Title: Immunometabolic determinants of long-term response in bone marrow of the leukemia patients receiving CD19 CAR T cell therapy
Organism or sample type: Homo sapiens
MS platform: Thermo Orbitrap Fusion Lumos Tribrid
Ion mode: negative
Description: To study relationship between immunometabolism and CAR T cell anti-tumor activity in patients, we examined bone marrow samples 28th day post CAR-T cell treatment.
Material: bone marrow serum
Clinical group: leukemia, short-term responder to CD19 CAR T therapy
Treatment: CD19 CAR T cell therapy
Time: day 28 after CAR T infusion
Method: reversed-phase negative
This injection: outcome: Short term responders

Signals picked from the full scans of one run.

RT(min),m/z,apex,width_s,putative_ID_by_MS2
13.00,102.934,3.9e6,11,
13.00,297.868,3.3e6,9,
13.00,786.648,3.3e6,5,
13.00,148.919,2.3e6,11,
13.00,345.850,2.2e6,8,
13.00,299.863,1.4e6,8,
13.01,491.784,1.7e7,7,
13.01,343.853,1.5e7,9,
13.01,564.717,2.2e6,7,
13.01,713.646,1.5e6,7,
13.02,714.644,1.9e6,6,
13.02,338.859,1.6e6,12,
13.02,715.642,1.4e6,6,
13.03,565.714,3.1e6,7,
13.03,566.712,2.8e6,7,
13.04,342.855,4.9e7,8,
13.04,147.921,8.5e6,9,
13.04,149.937,7.6e6,11,
13.04,339.856,2.5e6,7,
13.05,193.927,8.4e6,11,
13.05,298.865,5.7e6,8,
13.05,103.931,1.5e6,10,
13.06,307.907,1.8e6,6,
13.08,391.840,3.1e6,14,
13.08,332.827,2.1e6,12,
13.09,392.838,4.5e6,11,
13.09,472.814,2.5e6,5,
13.09,346.832,1.5e6,11,
13.10,471.816,2.2e6,5,
13.11,323.885,3.8e6,5,
13.11,322.887,1.9e6,6,
13.12,174.956,6.2e6,17,
13.12,393.836,1.7e6,14,
13.16,688.262,3.2e6,8,
13.16,343.995,1.6e6,13,
13.16,643.255,1.4e6,10,
13.17,802.561,1.4e7,14,C42H80NO8P [M+HCOO]-
13.17,828.576,5.0e6,14,
13.17,689.261,3.4e6,9,
13.17,830.591,3.3e6,14,C43H82NO8P [M+CH3COO]-
13.17,826.561,3.2e6,14,
13.17,854.591,1.9e6,14,PC 38:4; C46H84NO8P [M+HCOO]-
13.18,480.310,2.9e7,11,C23H47NO7P-
13.18,1035.664,2.5e6,7,
13.20,540.331,9.6e7,11,
13.20,608.319,2.1e6,11,
13.20,568.361,1.8e6,17,
13.22,530.302,1.4e6,11,
13.27,231.932,3.8e6,22,
13.33,230.956,2.2e6,13,
13.34,566.346,1.4e7,12,LPC 18:1; C26H52NO7P [M+HCOO]-
13.34,619.290,1.9e6,14,LPI 20:4; C29H49O12P [M-H]-
13.35,506.325,3.9e6,12,
13.36,154.974,3.2e6,20,
13.42,132.868,2.0e6,8,
13.43,180.973,4.9e6,21,
13.45,239.903,1.6e6,20,
13.46,134.865,1.8e6,13,
13.47,146.939,4.6e6,18,
13.47,336.859,2.2e6,12,
13.47,132.868,2.0e6,7,
13.48,206.973,1.9e6,21,
13.49,190.928,5.4e6,19,
13.50,307.856,2.8e6,15,
13.50,102.949,1.5e6,19,
13.51,235.926,1.2e7,26,
13.51,145.931,2.6e6,26,
13.54,352.854,1.6e6,18,
13.57,225.897,2.5e6,13,
13.59,215.868,1.7e6,11,
13.62,129.936,2.7e6,12,
13.62,173.926,2.1e6,11,
13.63,119.907,1.4e6,14,
13.72,117.928,7.4e6,7,
13.79,197.808,1.6e7,2,
13.79,195.811,1.3e7,2,
13.79,205.840,3.8e6,3,
13.79,207.837,3.6e6,3,
13.79,297.734,1.7e6,3,
13.79,201.802,1.7e6,2,
13.80,341.719,1.4e6,5,
13.81,118.927,3.0e6,10,
13.82,134.895,3.7e6,17,
13.84,116.928,1.1e8,13,
13.84,216.854,1.5e7,6,
13.84,117.928,1.3e7,8,
13.84,115.921,5.4e6,20,
13.84,114.934,5.1e6,12,
13.84,100.934,4.4e6,20,
13.84,316.779,3.9e6,5,
13.84,217.854,3.4e6,6,
13.84,256.846,1.7e6,10,
13.84,200.859,1.6e6,6,
13.84,214.859,1.5e6,6,
13.85,261.851,4.1e6,18,
13.85,144.923,3.8e6,21,
13.85,132.923,2.7e6,20,
13.85,287.776,1.6e6,6,
13.95,129.936,1.6e6,24,
14.00,352.854,1.6e6,28,
14.02,225.897,1.4e6,55,
14.03,207.931,2.2e6,47,
14.73,198.936,8.7e6,59,
14.74,172.937,1.6e6,60,
14.80,116.929,3.0e6,3,
14.85,170.942,1.5e6,58,
